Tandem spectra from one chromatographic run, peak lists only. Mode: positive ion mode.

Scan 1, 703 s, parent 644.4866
{"productMz": [120.001,193.052,207.132,211.060,225.080,282.285,319.195,329.237,337.081,358.231,363.178,398.272,402.261,416.272,417.273,422.313,423.205,475.306,476.303,479.266,535.322,587.427,607.011,641.421,641.484,642.468,642.510,642.600,644.479], "RelativeIntensity": [8,23,9,23,7,9,10,11,12,7,8,14,7,52,23,7,11,28,15,8,34,30,10,7,9,15,23,11,100]}

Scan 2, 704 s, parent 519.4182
{"productMz": [500.224,516.446,517.374,517.528,519.415], "RelativeIntensity": [5,3,14,3,100]}

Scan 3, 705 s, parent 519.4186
{"productMz": [130.161,270.293,461.252,488.206,490.290,503.295,517.262,517.367,517.507,519.418], "RelativeIntensity": [3,3,2,3,2,2,13,16,4,100]}

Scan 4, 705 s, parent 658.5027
{"productMz": [133.067,151.076,161.060,179.071,189.054,197.080,207.066,225.075,226.080,243.086,307.075,325.091,355.210,377.193,432.240,434.254,437.215,438.217,467.339,468.343,489.319,490.320,544.363,546.378,549.341,550.343,601.443,602.447,656.486,658.502], "RelativeIntensity": [5,7,12,18,14,10,34,100,7,6,4,6,7,20,6,5,32,5,16,7,30,6,8,16,54,12,37,12,35,57]}

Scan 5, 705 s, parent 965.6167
{"productMz": [180.102,282.107,348.221,365.334,438.229,539.234,627.241,637.253,656.488,659.361,660.362,661.455,689.282,709.363,803.537,965.616], "RelativeIntensity": [7,6,9,8,6,8,5,5,6,10,7,9,6,5,10,100]}

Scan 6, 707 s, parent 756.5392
{"productMz": [118.123,122.104,184.074,228.134,246.148,256.130,265.109,274.146,284.131,285.022,292.151,299.067,302.140,304.145,317.175,320.150,321.157,365.137,429.092,445.173,472.271,473.266,532.292,584.393,585.393,586.399,644.413,645.416,647.442,673.564,696.520,697.520,698.536,711.383,712.383,756.536], "RelativeIntensity": [5,3,3,3,5,7,3,10,4,2,3,4,13,3,4,30,8,2,2,2,6,3,4,16,2,3,12,3,3,3,15,6,4,5,3,100]}

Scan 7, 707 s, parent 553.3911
{"productMz": [159.121,252.270,296.291,298.340,300.290,305.124,313.190,314.297,381.300,435.404,493.419,506.522,550.625,551.356,551.451,551.495,551.630,553.385], "RelativeIntensity": [7,6,7,13,17,7,7,6,5,7,6,6,100,12,7,13,51,48]}

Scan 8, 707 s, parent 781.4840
{"productMz": [146.115,147.117,184.073,187.004,230.109,242.105,255.226,257.130,261.171,271.141,344.141,362.192,400.204,401.206,434.193,435.191,456.267,457.275,462.188,480.181,490.253,502.264,512.321,518.242,536.262,538.886,546.314,734.465,763.461,777.547,778.553,778.702,779.463,779.623,779.691,781.481], "RelativeIntensity": [27,10,21,6,6,7,6,16,7,5,7,7,16,8,6,5,19,6,13,5,7,6,8,7,6,6,6,9,5,12,17,7,6,12,11,100]}

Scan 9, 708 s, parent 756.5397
{"productMz": [122.095,184.074,228.140,229.137,246.149,256.131,274.144,284.127,292.152,302.139,303.137,314.277,317.177,320.149,321.153,339.162,360.143,472.270,473.271,584.392,585.393,644.411,645.415,696.517,697.521,698.523,753.566,756.538], "RelativeIntensity": [2,3,3,2,4,8,9,2,5,10,2,2,3,47,12,2,2,7,4,17,4,15,5,17,9,3,2,100]}

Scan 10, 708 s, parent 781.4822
{"productMz": [146.116,184.073,238.747,257.127,271.142,313.273,320.160,328.162,344.146,400.211,434.199,458.310,462.178,475.314,476.239,498.302,499.322,508.215,600.543,613.350,733.457,742.973,776.497,776.541,777.535,778.542,779.555,779.951,781.479], "RelativeIntensity": [16,35,12,8,11,14,8,12,18,29,17,12,14,8,9,10,9,8,9,10,14,12,8,9,74,41,23,10,100]}

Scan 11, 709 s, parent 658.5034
{"productMz": [125.132,133.068,161.059,179.070,180.087,189.056,197.080,207.065,225.076,225.119,226.080,243.090,265.071,377.197,378.193,417.240,434.251,437.212,438.224,445.338,446.328,467.337,468.345,489.319,490.319,544.356,546.376,547.376,549.339,579.448,601.445,602.452,655.495,655.557,656.483,658.502], "RelativeIntensity": [3,6,6,16,3,5,3,20,67,3,9,5,4,9,3,4,11,9,4,3,5,5,5,18,6,4,27,9,14,3,15,6,5,4,5,100]}

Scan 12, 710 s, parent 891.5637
{"productMz": [135.076,139.064,184.073,243.113,295.113,369.160,401.199,405.177,491.191,507.214,513.259,517.222,520.228,535.231,535.314,536.244,539.236,541.229,553.242,554.249,568.257,581.237,581.343,582.236,583.261,595.265,611.252,612.243,613.266,614.270,615.269,831.538,887.506,888.603,889.696,891.562], "RelativeIntensity": [6,6,7,5,8,5,6,6,5,7,5,6,9,5,6,4,7,9,42,18,7,84,6,28,5,5,7,4,53,26,11,4,5,6,4,100]}

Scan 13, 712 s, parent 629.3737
{"productMz": [130.160,157.181,190.974,239.179,614.649,625.556,626.524,626.567,627.280,627.526,627.612,629.375], "RelativeIntensity": [5,7,7,7,4,6,4,6,6,8,7,100]}

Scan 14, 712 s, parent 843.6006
{"productMz": [189.069,259.083,300.167,301.168,311.704,318.174,319.175,323.159,323.200,341.172,346.165,347.159,351.222,364.176,365.243,379.219,497.308,498.321,519.296,601.431,610.417,670.433,673.483,698.693,732.490,775.533,776.539,783.592,784.579,832.565,839.563,840.625,841.486,841.568,841.688,843.603], "RelativeIntensity": [7,10,13,10,8,6,6,8,9,9,23,6,7,10,8,6,9,6,13,6,8,6,6,7,7,50,30,11,16,6,8,6,6,6,8,100]}

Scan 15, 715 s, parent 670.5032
{"productMz": [177.091,329.243,334.121,337.235,409.282,440.202,446.256,447.261,558.379,608.392,629.374,630.363,667.586,670.498], "RelativeIntensity": [6,6,7,6,11,9,24,17,23,5,6,8,5,100]}

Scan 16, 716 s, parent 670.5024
{"productMz": [129.099,191.109,276.124,283.269,316.115,334.130,335.128,337.235,428.242,429.249,446.251,447.257,448.250,499.130,558.378,558.455,559.377,560.385,561.388,563.358,572.503,667.617,670.502], "RelativeIntensity": [3,2,3,2,2,3,4,2,8,2,24,3,2,2,26,3,9,2,3,3,2,2,100]}

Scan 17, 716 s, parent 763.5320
{"productMz": [130.164,184.072,196.098,214.109,374.195,422.203,452.250,453.214,497.305,498.293,499.316,500.391,507.293,759.608,760.619,761.511,761.609,761.653,763.529], "RelativeIntensity": [7,12,6,5,9,8,12,7,15,6,11,13,16,7,13,8,10,6,100]}

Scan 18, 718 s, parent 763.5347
{"productMz": [167.984,184.074,186.083,239.234,257.234,265.122,271.139,285.158,313.264,323.255,420.184,421.270,452.221,484.242,497.310,498.314,500.392,507.289,508.299,759.604,760.605,761.063,761.522,761.585,761.691,763.533], "RelativeIntensity": [5,14,5,7,6,4,3,8,6,6,6,5,7,5,15,15,3,6,5,6,6,5,12,6,4,100]}

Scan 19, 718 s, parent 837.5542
{"productMz": [184.077,239.129,253.138,346.189,347.199,348.196,374.178,375.157,376.169,390.181,391.189,392.196,394.189,495.233,497.255,507.225,515.262,516.266,526.178,540.230,541.252,542.250,543.222,545.229,558.252,559.253,560.254,561.260,624.470,793.552,794.575,819.524,833.279,834.576,835.600,837.547], "RelativeIntensity": [5,5,9,16,15,12,6,9,13,71,54,17,6,6,10,6,17,10,5,5,17,19,10,6,13,100,55,8,5,10,5,7,8,5,8,34]}

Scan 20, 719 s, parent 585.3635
{"productMz": [127.989,147.119,263.193,264.210,295.176,312.162,313.178,314.183,315.171,341.217,345.154,346.155,347.143,447.723,582.423,582.576,583.289,583.365,583.521,585.362], "RelativeIntensity": [6,6,4,5,5,6,26,10,7,5,43,8,7,6,4,6,4,4,7,100]}

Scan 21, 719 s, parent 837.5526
{"productMz": [253.137,254.136,283.105,332.173,346.189,347.202,348.201,376.165,390.180,391.187,392.192,393.198,436.198,481.226,497.250,514.258,519.361,524.242,541.242,542.249,543.226,558.238,559.253,560.257,561.257,575.430,576.442,578.459,669.474,752.729,775.529,793.557,794.576,834.574,835.539,837.548], "RelativeIntensity": [10,11,8,16,14,23,22,20,60,39,33,14,8,9,11,8,11,8,40,14,20,14,100,70,23,10,8,8,8,8,9,10,8,9,11,58]}

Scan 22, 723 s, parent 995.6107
{"productMz": [263.179,307.111,414.184,419.153,507.246,516.206,517.213,522.265,536.206,538.219,549.254,561.208,565.238,566.249,567.258,568.208,568.254,569.264,593.240,594.246,621.240,622.225,623.230,653.256,654.262,655.263,685.281,717.311,931.565,933.586,963.581,964.586,965.583,966.576,991.616,995.601], "RelativeIntensity": [9,10,9,13,11,12,11,12,8,12,10,8,10,100,45,9,10,9,21,11,22,9,13,84,15,11,8,9,14,9,56,32,17,9,10,34]}

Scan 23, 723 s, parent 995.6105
{"productMz": [333.217,490.195,507.238,518.227,522.257,531.229,534.225,536.212,538.214,565.247,566.251,567.253,568.277,569.253,592.239,593.246,594.239,609.263,621.239,622.240,626.268,653.264,654.258,655.262,656.246,657.247,685.280,687.256,743.492,931.552,932.553,935.568,963.584,964.584,965.589,995.608], "RelativeIntensity": [8,7,10,8,13,9,7,9,10,15,100,54,13,19,9,14,12,11,8,9,8,44,28,13,8,8,15,9,8,15,8,9,58,35,19,72]}

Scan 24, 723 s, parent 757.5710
{"productMz": [164.010,184.071,207.033,223.068,236.149,267.000,285.024,311.303,319.121,320.118,321.159,355.073,371.105,387.263,415.280,431.246,432.238,471.315,478.197,515.381,516.351,533.327,544.351,561.369,645.446,645.510,646.446,673.532,680.576,691.493,692.511,753.553,753.638,754.600,755.549,757.568], "RelativeIntensity": [7,4,3,7,4,5,5,6,8,11,5,6,9,6,4,10,13,4,6,10,7,3,6,6,15,4,4,4,4,9,6,8,5,6,5,100]}

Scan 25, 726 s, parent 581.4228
{"productMz": [123.118,159.127,173.095,180.101,201.171,223.145,240.139,312.172,313.181,341.212,342.213,343.207,441.693,578.430,578.509,579.442,579.535,581.423], "RelativeIntensity": [3,3,3,4,2,3,3,2,6,8,2,3,2,3,3,3,2,100]}

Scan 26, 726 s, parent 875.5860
{"productMz": [138.095,184.075,236.983,249.106,259.102,274.143,277.106,279.126,305.102,315.145,323.114,324.111,325.127,361.170,445.242,476.305,509.231,536.197,600.255,601.272,700.480,701.489,703.447,804.598,812.596,813.600,814.642,815.562,815.666,816.575,871.554,871.615,871.672,872.621,873.619,875.587], "RelativeIntensity": [8,6,5,5,6,9,5,5,17,7,26,5,6,5,8,6,5,13,8,6,12,8,7,7,26,8,10,13,8,5,5,14,9,99,48,100]}

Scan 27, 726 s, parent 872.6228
{"productMz": [122.097,185.992,259.097,260.110,277.107,278.104,306.111,323.113,324.117,334.165,361.203,362.168,380.173,417.949,497.316,562.361,649.383,682.468,698.428,699.486,700.479,701.482,703.442,704.440,755.546,760.504,812.611,813.596,815.571,816.555,816.588,869.623,870.610,870.710,872.626], "RelativeIntensity": [4,6,8,4,6,6,4,28,5,4,6,6,4,6,6,5,5,7,6,6,8,5,4,7,8,7,6,7,13,11,11,5,22,7,100]}

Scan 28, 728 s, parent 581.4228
{"productMz": [121.098,157.096,180.101,211.142,263.214,271.180,294.184,312.184,312.850,313.182,314.182,315.185,340.205,341.214,342.210,343.215,448.078,490.387,492.361,553.298,563.563,578.453,578.664,579.433,581.423], "RelativeIntensity": [1,2,2,1,1,1,2,2,1,10,3,1,1,13,2,2,1,1,1,2,1,3,1,1,100]}

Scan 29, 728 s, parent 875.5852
{"productMz": [99.045,219.055,259.093,260.117,262.113,279.120,279.183,281.140,287.093,305.102,306.113,323.113,362.158,397.177,420.217,445.256,477.197,591.308,594.268,644.409,648.365,700.480,756.556,759.498,760.506,763.450,812.603,813.608,814.596,815.559,816.569,871.597,872.622,873.519,873.633,875.587], "RelativeIntensity": [5,4,10,5,7,5,5,5,5,15,11,43,13,5,4,5,5,5,6,5,5,6,6,10,6,7,7,11,5,21,13,5,86,5,46,100]}

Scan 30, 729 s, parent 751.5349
{"productMz": [97.029,109.098,127.036,145.108,150.137,157.120,184.071,185.042,203.077,219.208,239.235,240.251,243.088,247.870,313.274,314.278,341.212,390.276,422.199,469.281,475.331,476.327,495.292,496.298,497.311,497.403,498.311,499.313,523.314,624.023,709.386,710.386,711.379,712.382,748.601,751.533], "RelativeIntensity": [2,1,2,1,2,2,4,2,1,2,2,1,2,1,3,2,2,1,1,3,2,3,12,5,22,2,8,1,1,1,11,2,5,3,1,100]}

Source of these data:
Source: Cyanobacteria
Acquired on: maXis
Preparation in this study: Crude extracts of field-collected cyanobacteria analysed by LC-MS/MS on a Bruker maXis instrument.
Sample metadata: method: maXis LC-MS/MS; material: field-collected marine cyanobacteria crude extract
Dataset: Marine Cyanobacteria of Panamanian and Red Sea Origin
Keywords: cyanobacteria
Repository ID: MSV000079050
